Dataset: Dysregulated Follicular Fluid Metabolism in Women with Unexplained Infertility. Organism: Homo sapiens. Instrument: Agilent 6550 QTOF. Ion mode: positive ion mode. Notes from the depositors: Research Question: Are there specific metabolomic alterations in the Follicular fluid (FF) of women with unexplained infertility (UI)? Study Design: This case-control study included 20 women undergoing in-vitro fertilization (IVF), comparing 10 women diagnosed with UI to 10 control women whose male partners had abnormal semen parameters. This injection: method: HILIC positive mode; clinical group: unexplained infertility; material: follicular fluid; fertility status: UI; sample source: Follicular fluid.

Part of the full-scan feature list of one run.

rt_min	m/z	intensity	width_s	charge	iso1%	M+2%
5.40	135.0094	3.7e3	39	-	-	-
5.40	588.2987	3.5e3	18	-	-	-
5.40	665.4509	3.1e3	42	-	-	-
5.40	487.2342	3.0e3	25	-	-	-
5.40	375.7543	2.9e3	37	-	-	-
5.40	666.4283	2.6e3	81	-	-	-
5.40	388.2546	2.5e3	36	-	-	-
5.40	515.4073	2.3e3	29	-	-	-
5.40	231.1439	2.3e3	36	-	-	-
5.40	335.1797	2.2e3	29	-	-	-
5.40	448.7927	2.1e3	29	-	-	-
5.46	275.1031	1.1e4	39	-	-	-
5.46	515.3169	1.1e4	14	1	32	-
5.46	543.3460	9.5e3	18	-	-	-
5.46	352.1867	8.7e3	57	-	-	-
5.46	204.0668	7.9e3	39	-	-	-
5.46	295.1295	6.4e3	42	-	-	-
5.46	454.1181	6.4e3	14	-	-	-
5.46	399.1841	5.3e3	25	-	-	-
5.46	578.3331	5.0e3	18	-	-	-
5.46	366.1666	5.0e3	42	-	-	-
5.46	309.1457	4.9e3	42	-	-	-
5.46	602.3548	4.8e3	14	-	-	-
5.46	224.1292	4.5e3	46	-	-	-
5.46	596.3910	4.2e3	25	-	-	-
5.46	150.0755	4.0e3	18	-	-	-
5.46	137.0251	3.9e3	42	-	-	-
5.46	311.1601	3.8e3	42	-	-	-
5.46	338.1702	3.5e3	42	-	-	-
5.46	346.1400	3.3e3	39	-	-	-
5.46	425.2043	3.1e3	39	-	-	-
5.46	514.3259	3.1e3	26	-	-	-
5.46	291.1341	3.0e3	46	-	-	-
5.46	399.2680	2.9e3	25	-	-	-
5.46	391.2723	2.9e3	36	-	-	-
5.46	711.4475	2.9e3	26	-	-	-
5.46	437.2392	2.8e3	44	-	-	-
5.46	550.3561	2.8e3	18	-	-	-
5.46	349.2359	2.7e3	36	-	-	-
5.46	285.1924	2.7e3	36	-	-	-
